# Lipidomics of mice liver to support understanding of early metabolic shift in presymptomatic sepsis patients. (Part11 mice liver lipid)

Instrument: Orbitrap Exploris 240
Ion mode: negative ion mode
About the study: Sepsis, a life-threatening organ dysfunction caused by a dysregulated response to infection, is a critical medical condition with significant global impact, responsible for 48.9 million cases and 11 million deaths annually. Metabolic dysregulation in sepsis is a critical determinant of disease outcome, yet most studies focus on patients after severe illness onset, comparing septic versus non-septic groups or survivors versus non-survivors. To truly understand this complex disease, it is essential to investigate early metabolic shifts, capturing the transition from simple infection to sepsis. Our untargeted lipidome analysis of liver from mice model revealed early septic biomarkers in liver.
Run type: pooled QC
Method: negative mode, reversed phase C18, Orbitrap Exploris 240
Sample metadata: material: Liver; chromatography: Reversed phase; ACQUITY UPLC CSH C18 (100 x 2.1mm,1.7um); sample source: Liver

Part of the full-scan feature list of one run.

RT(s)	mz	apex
195	598.131	2.2e5
195	228.960	1.2e5
195	657.138	7.5e4
196	535.135	4.4e5
196	663.995	3.2e5
196	649.130	2.0e5
196	207.837	1.9e5
196	623.109	1.8e5
196	693.035	1.7e5
196	203.087	1.5e5
196	449.079	1.2e5
196	607.138	1.2e5
196	668.032	1.1e5
196	683.006	1.1e5
196	720.010	1.1e5
196	719.091	9.9e4
196	625.030	8.4e4
196	492.109	8.3e4
196	608.137	8.3e4
196	664.081	7.9e4
196	695.111	7.6e4
196	225.897	7.4e4
196	618.057	7.3e4
196	701.085	1.6e5
196	861.339	8.1e4
197	727.124	2.0e5
198	219.845	3.3e5
198	261.892	7.7e4
200	254.957	9.9e4
200	215.868	1.1e5
201	217.866	7.5e4
204	502.138	1.0e5
205	839.486	1.1e5
206	621.111	1.5e5
206	255.822	1.0e5
206	744.047	1.0e5
206	494.106	7.3e4
207	611.133	2.8e5
207	735.995	1.6e5
207	674.128	1.5e5
207	567.088	9.5e4
207	756.054	8.0e4
208	746.025	2.8e5
208	647.108	2.0e5
208	257.819	1.2e5
210	626.271	1.2e5
210	815.486	9.9e4
214	681.078	2.5e5
215	204.974	1.4e5
216	621.111	1.9e5
218	205.840	1.8e5
223	870.128	1.2e5
223	498.847	8.9e4
224	843.147	3.4e5
224	1063.446	3.0e5
224	923.460	1.6e5
224	227.496	1.1e5
224	815.031	9.6e4
224	746.168	4.9e5
224	867.128	4.7e5
224	1456.240	4.3e5
224	771.146	3.7e5
224	241.057	3.7e5
224	868.049	3.5e5
224	1420.265	3.3e5
224	203.074	3.2e5
224	995.459	3.0e5
224	815.154	2.8e5
224	844.014	2.7e5
224	201.071	2.7e5
224	813.112	2.4e5
224	845.013	2.4e5
224	1001.478	2.3e5
224	638.834	2.2e5
224	797.164	2.1e5
224	878.077	1.8e5
224	626.270	1.8e5
224	798.167	1.7e5
224	806.042	1.6e5
224	224.028	1.6e5
224	764.156	1.6e5
224	316.948	1.2e5
224	842.070	1.1e5
224	850.006	1.0e5
225	297.047	4.9e5
225	773.142	4.5e5
225	846.011	4.5e5
225	812.112	2.9e5
225	841.172	1.8e5
225	447.063	1.7e5
225	891.170	1.2e5
225	955.101	9.7e4
225	855.056	8.7e4
226	831.044	4.5e5
226	814.030	3.3e5
226	857.055	1.1e5
226	744.047	2.3e5
226	645.130	1.6e5
227	734.018	1.1e5
227	767.486	1.0e5
227	300.902	7.3e4
228	559.216	2.1e5
230	228.960	1.0e5
232	494.245	1.2e5
232	595.101	1.0e5
233	755.115	2.3e5
236	841.502	4.9e5
237	715.126	1.0e5
237	831.095	7.8e4
240	792.493	1.5e5
240	444.106	4.2e5
240	867.517	1.3e5
240	219.892	7.3e4
241	412.192	3.0e5
241	402.163	2.6e5
241	495.221	2.6e5
241	384.196	1.7e5
241	445.239	1.6e5
241	454.134	1.3e5
241	425.169	1.2e5
241	448.099	1.1e5
241	504.116	1.1e5
241	421.226	1.1e5
241	803.104	9.6e4
241	805.103	9.3e4
241	505.053	8.1e4
242	383.189	3.8e5
242	731.066	9.7e4
242	748.146	9.7e4
242	804.105	8.9e4
242	428.187	8.1e4
242	732.066	7.8e4
242	212.911	7.3e4
242	721.126	1.9e5
243	885.489	2.4e5
243	755.115	1.7e5
243	887.463	8.4e4
243	953.476	8.2e4
244	947.459	1.3e5
244	1015.448	8.5e4
244	502.137	7.9e4
246	271.007	8.6e4
246	604.461	1.8e5
246	510.197	9.7e4
246	546.174	8.2e4
247	818.066	1.3e5
247	810.035	1.1e5
247	808.036	9.2e4
249	748.052	1.3e5
249	758.080	9.8e4
249	711.161	8.2e4
250	750.050	1.5e5
250	725.122	1.2e5
251	844.485	9.0e4
254	654.302	1.5e5
256	799.141	2.5e5
256	801.140	1.4e5
257	793.502	3.6e5
257	229.920	8.5e4
258	215.868	1.5e5
258	261.892	7.8e4
258	492.109	7.2e4
260	867.517	2.5e5
260	843.517	1.1e5
260	671.099	2.3e5
260	207.976	1.0e5
260	217.866	1.0e5
261	219.845	3.3e5
261	916.007	1.9e5
261	915.009	1.2e5
261	924.038	7.9e4
262	574.451	8.8e4
263	905.113	4.0e5
263	914.009	1.4e5
263	255.822	1.1e5
263	803.104	8.6e4
264	831.113	1.8e5
265	229.874	7.7e4
266	799.142	2.3e5
266	837.490	1.6e5
266	203.087	1.3e5
266	899.460	8.7e4
266	203.082	8.7e4
266	774.021	3.8e5
266	767.988	3.3e5
266	755.961	2.3e5
266	753.965	1.7e5
266	805.078	1.6e5
266	769.148	1.5e5
266	257.819	1.2e5
266	815.972	1.1e5
266	784.050	1.0e5
266	813.974	9.8e4
266	788.074	9.8e4
266	824.003	9.6e4
266	593.122	8.7e4
266	639.127	7.8e4
266	780.043	7.3e4
267	695.130	1.9e5
267	806.078	1.3e5
268	768.295	9.8e4
269	346.177	2.2e5
269	618.477	7.8e4
271	207.837	2.7e5
271	205.840	2.5e5
271	209.834	8.2e4
277	829.134	8.5e4
280	221.842	2.4e5
280	881.518	1.9e5
280	254.957	9.4e4
282	695.130	1.2e5
283	368.889	1.2e5
284	905.061	3.3e5
284	201.071	2.7e5
284	872.185	2.2e5
284	203.074	2.2e5
284	872.544	2.0e5
284	576.863	1.9e5
284	227.496	1.3e5
284	915.089	1.2e5
284	944.145	1.1e5
284	848.087	9.8e4
285	830.193	3.6e5
285	941.146	3.3e5
285	310.931	3.2e5
285	886.134	2.7e5
285	508.876	2.6e5
285	889.173	2.3e5
285	880.059	1.9e5
285	839.173	1.3e5
285	917.086	1.3e5
285	316.887	1.1e5
285	887.212	9.8e4
285	962.071	9.2e4
285	644.850	7.9e4
285	446.845	7.6e4
285	203.087	4.9e5
285	388.097	4.5e5
285	829.194	3.7e5
285	225.025	3.7e5
285	845.165	3.0e5
285	297.047	1.5e5
285	915.192	1.4e5
285	446.906	1.3e5
285	916.176	1.1e5
285	837.174	1.0e5
285	560.819	9.9e4
285	654.807	9.5e4
285	378.858	9.3e4
285	259.934	7.9e4
286	224.027	4.3e5
286	917.167	3.9e5
286	919.031	3.5e5
286	847.162	3.3e5
286	944.066	3.3e5
286	943.070	2.9e5
286	942.068	2.8e5
286	389.094	2.8e5
286	846.165	2.6e5
286	871.183	2.6e5
286	706.820	1.3e5
286	838.177	1.3e5
286	952.097	1.3e5
286	916.089	1.2e5
286	622.856	1.2e5
286	424.911	1.2e5
286	891.089	1.1e5
286	586.820	1.1e5
286	1031.122	9.3e4
286	965.190	8.4e4
287	918.032	3.4e5
287	907.059	3.3e5
287	906.062	3.1e5
287	249.978	1.9e5
287	960.073	1.6e5
287	881.061	1.0e5
287	310.870	8.3e4
288	780.482	9.7e4
289	484.305	8.0e4
290	857.518	2.0e5
291	695.130	1.5e5
293	209.834	8.0e4
295	916.007	3.3e5
295	877.114	2.1e5
295	779.116	1.5e5
295	857.131	1.2e5
295	905.979	1.0e5
295	925.038	9.7e4
295	232.915	8.0e4
295	903.980	7.5e4
295	914.009	2.8e5
295	926.036	1.0e5
295	806.134	7.5e4
297	924.038	1.2e5
298	910.566	2.1e5
298	988.582	1.1e5
302	922.558	3.3e5
302	207.837	2.2e5
302	212.911	8.4e4
302	784.492	1.4e5
304	852.575	7.8e4
305	848.544	2.0e5
306	719.534	1.9e5
308	708.021	1.3e5
308	728.107	8.4e4
308	704.026	4.0e5
308	714.054	4.0e5
308	832.550	1.5e5
308	795.517	1.4e5
308	724.083	1.2e5
308	709.182	8.0e4
309	667.135	3.6e5
309	745.112	8.6e4
310	822.529	2.1e5
310	1017.492	7.8e4
311	949.505	1.9e5
311	1079.466	9.2e4
315	972.587	2.1e5
315	921.589	8.1e4
315	1034.557	7.5e4
316	894.571	2.7e5
316	804.120	1.6e5
316	829.114	8.9e4
316	888.062	4.6e5
316	890.060	4.2e5
316	235.926	3.9e5
316	249.978	3.3e5
316	239.949	2.7e5
316	225.897	2.4e5
316	831.113	2.1e5
316	352.854	1.6e5
316	231.931	1.6e5
316	201.071	1.4e5
316	231.917	1.1e5
316	755.115	1.0e5
316	1040.573	8.3e4
316	278.908	7.7e4
316	892.532	7.6e4
317	889.062	4.5e5
317	824.544	4.4e5
317	790.145	3.0e5
317	870.001	2.6e5
317	833.035	2.1e5
317	868.003	1.6e5
317	869.004	1.5e5
317	833.112	1.5e5
317	909.090	8.4e4
317	342.051	7.8e4
318	203.087	4.2e5
318	802.121	2.3e5
318	203.074	1.5e5
318	762.540	1.1e5
318	799.141	7.4e4
318	227.493	7.2e4
318	735.521	3.8e5
318	943.496	3.5e5
318	789.144	3.1e5
318	829.513	1.4e5
318	248.960	1.2e5
318	313.054	1.2e5
318	959.466	7.9e4
318	805.120	7.5e4
318	903.118	7.3e4
319	803.508	2.0e5
319	797.512	1.9e5
319	1011.482	1.9e5
319	861.520	1.4e5
319	1005.464	1.4e5
319	1073.450	1.3e5
319	815.140	1.3e5
319	565.281	1.2e5
319	859.530	9.8e4
319	935.464	9.5e4
319	933.467	9.0e4
319	865.482	8.7e4
319	211.949	7.7e4
319	950.516	7.7e4
319	871.494	7.4e4
320	907.534	3.4e5
320	890.452	1.0e5
320	685.528	9.0e4
320	927.516	8.1e4
320	828.480	1.5e5
320	834.507	9.3e4
320	839.506	7.5e4
321	958.439	8.2e4
322	341.049	4.7e5
322	1028.520	8.4e4
322	966.547	1.5e5
323	760.491	2.1e5
324	893.155	3.0e5
324	1008.149	1.3e5
324	1007.148	1.3e5
324	931.130	1.0e5
325	858.565	3.6e5
325	822.070	2.3e5
325	1009.130	1.5e5
325	832.099	1.4e5
325	785.180	1.1e5
325	786.180	9.8e4
